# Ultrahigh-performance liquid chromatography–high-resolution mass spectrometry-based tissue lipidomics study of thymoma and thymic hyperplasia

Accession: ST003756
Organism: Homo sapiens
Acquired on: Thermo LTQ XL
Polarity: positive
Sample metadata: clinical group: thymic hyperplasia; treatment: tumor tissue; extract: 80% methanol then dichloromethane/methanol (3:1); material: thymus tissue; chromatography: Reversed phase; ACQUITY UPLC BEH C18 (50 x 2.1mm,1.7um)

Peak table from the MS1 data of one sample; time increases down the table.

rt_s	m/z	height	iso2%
419	811.642	2.0e4	-
419	908.601	2.0e4	-
419	758.818	1.9e4	-
419	627.488	1.7e4	-
419	759.731	1.6e4	-
419	759.740	1.6e4	-
419	758.943	1.4e4	-
420	759.552	1.1e5	-
420	758.488	5.3e4	-
420	767.599	4.2e4	-
420	834.626	2.2e4	-
420	758.346	1.8e4	-
420	691.547	1.5e4	-
421	759.629	3.7e4	-
421	758.403	2.7e4	-
421	810.523	2.5e4	-
421	794.607	2.2e4	-
421	810.658	1.9e4	-
421	905.563	1.4e4	-
422	766.518	2.9e4	-
422	698.512	2.1e4	-
422	758.806	1.9e4	-
422	759.716	1.9e4	-
422	810.541	1.8e4	-
422	759.541	8.7e4	-
422	808.549	2.6e4	-
422	758.370	1.7e4	-
422	822.600	1.5e4	-
423	766.504	2.7e4	-
423	966.270	2.3e4	-
425	198.081	6.8e4	-
425	191.646	1.6e4	-
425	198.161	1.4e4	-
426	199.955	5.2e4	-
426	785.679	3.0e4	-
426	799.817	2.7e4	-
426	784.263	1.6e4	-
427	784.466	5.0e4	-
427	784.427	3.0e4	-
427	784.438	2.9e4	-
427	784.853	1.8e4	-
428	198.082	7.0e4	-
428	785.657	4.5e4	-
428	784.407	3.2e4	-
428	794.611	2.8e4	-
428	784.329	2.2e4	-
428	618.415	1.9e4	-
428	784.785	1.6e4	-
429	792.609	4.7e4	-
429	787.610	4.4e4	-
429	748.498	4.1e4	-
429	766.616	3.8e4	-
429	784.418	3.0e4	-
429	196.400	2.8e4	-
429	844.620	2.6e4	-
429	785.500	2.3e4	-
429	785.523	4.2e4	-
429	785.691	2.4e4	-
429	785.707	2.1e4	-
429	784.817	2.1e4	-
429	784.270	1.9e4	-
429	784.911	1.7e4	-
429	764.538	1.7e4	-
429	199.952	1.5e4	-
429	196.274	1.4e4	-
430	822.539	1.5e4	-
430	758.423	1.5e4	-
431	198.076	6.8e4	-
431	785.534	4.8e4	-
431	785.513	4.3e4	-
431	748.505	2.9e4	-
431	758.702	2.0e4	-
432	784.706	5.4e4	-
432	784.482	5.0e4	-
433	759.606	7.2e4	-
433	763.531	6.9e4	-
433	796.603	4.2e4	-
433	786.566	3.8e4	-
433	838.580	3.8e4	-
433	748.559	2.2e4	-
433	725.532	1.7e4	-
434	784.638	1.2e5	-
434	785.635	6.4e4	-
434	811.574	4.5e4	-
434	810.542	3.8e4	-
434	818.567	3.1e4	-
434	717.544	1.8e4	-
434	779.542	1.4e4	-
435	840.564	9.9e4	-
435	810.653	4.2e4	-
435	810.664	3.6e4	-
435	702.579	1.6e4	-
435	810.506	1.5e4	-
435	791.539	1.5e4	-
436	692.559	1.3e5	-
436	808.610	3.2e4	-
436	796.542	1.7e4	-
436	784.839	1.7e4	-
436	778.538	2.7e4	-
436	142.026	2.6e4	-
436	202.653	2.3e4	-
436	784.373	2.2e4	-
436	765.526	1.9e4	-
436	743.578	1.7e4	-
437	429.437	2.5e4	-
437	758.485	2.4e4	-
437	575.477	1.6e4	-
438	716.558	1.4e5	-
438	810.564	8.4e4	-
438	814.611	2.5e4	-
438	841.568	2.3e4	-
438	784.740	1.7e4	-
438	757.562	1.5e4	-
439	792.607	4.2e4	-
439	199.959	2.5e4	-
439	781.555	2.0e4	-
439	601.496	1.9e4	-
440	198.080	5.0e4	-
440	810.530	2.6e4	-
440	785.643	2.4e4	-
440	796.526	1.5e4	-
440	632.526	1.4e4	-
441	882.596	4.4e4	-
441	613.180	3.6e4	-
441	810.669	2.9e4	-
441	782.613	2.8e4	-
442	717.562	5.0e4	-
442	759.542	3.3e4	-
442	785.681	1.8e4	-
442	743.602	1.7e4	-
442	536.503	1.5e4	-
443	198.083	6.5e4	-
443	758.620	3.7e4	-
443	808.609	2.4e4	-
443	810.707	1.6e4	-
443	618.406	1.5e4	-
444	784.662	3.6e4	-
444	785.510	1.6e4	-
444	189.102	1.5e4	-
444	801.560	3.2e4	-
444	613.184	2.1e4	-
444	705.607	1.7e4	-
445	768.562	9.5e4	-
445	768.538	4.4e4	-
445	768.651	4.3e4	-
445	768.524	4.1e4	-
445	702.588	2.1e4	-
445	770.571	1.6e4	-
446	784.564	1.4e5	-
446	192.150	2.4e4	-
446	815.563	2.3e4	-
446	192.401	1.4e4	-
447	769.554	4.3e4	-
448	800.557	5.4e4	-
448	794.699	3.1e4	-
448	794.494	1.9e4	-
448	794.454	1.8e4	-
448	854.574	1.6e4	-
448	807.636	1.6e4	-
449	790.571	5.3e4	-
449	768.529	3.7e4	-
449	814.560	3.7e4	-
449	429.458	2.6e4	-
449	799.802	2.3e4	-
449	749.551	2.2e4	-
449	768.675	2.2e4	-
450	768.627	8.3e4	24
450	904.617	3.8e4	-
450	816.585	3.6e4	-
450	786.612	2.6e4	-
450	767.601	2.3e4	-
450	966.276	2.0e4	-
450	198.905	1.9e4	-
450	826.557	1.8e4	-
450	766.611	1.7e4	-
450	618.417	1.6e4	-
451	199.951	4.2e4	-
451	198.654	3.1e4	-
451	795.667	2.3e4	-
451	794.639	1.3e5	26
452	198.080	6.1e4	-
452	794.505	3.2e4	-
452	794.712	2.8e4	-
452	817.589	2.4e4	-
452	794.725	2.0e4	-
453	794.584	1.2e5	-
453	784.552	9.6e4	-
453	837.545	6.6e4	-
453	794.556	5.2e4	-
453	810.565	5.1e4	-
453	795.654	5.1e4	-
453	794.666	4.9e4	-
453	784.644	3.6e4	-
453	795.549	2.6e4	-
453	770.576	2.1e4	-
453	784.690	2.1e4	-
453	785.519	1.8e4	-
453	794.734	1.6e4	-
453	784.710	1.6e4	-
454	748.576	4.3e4	-
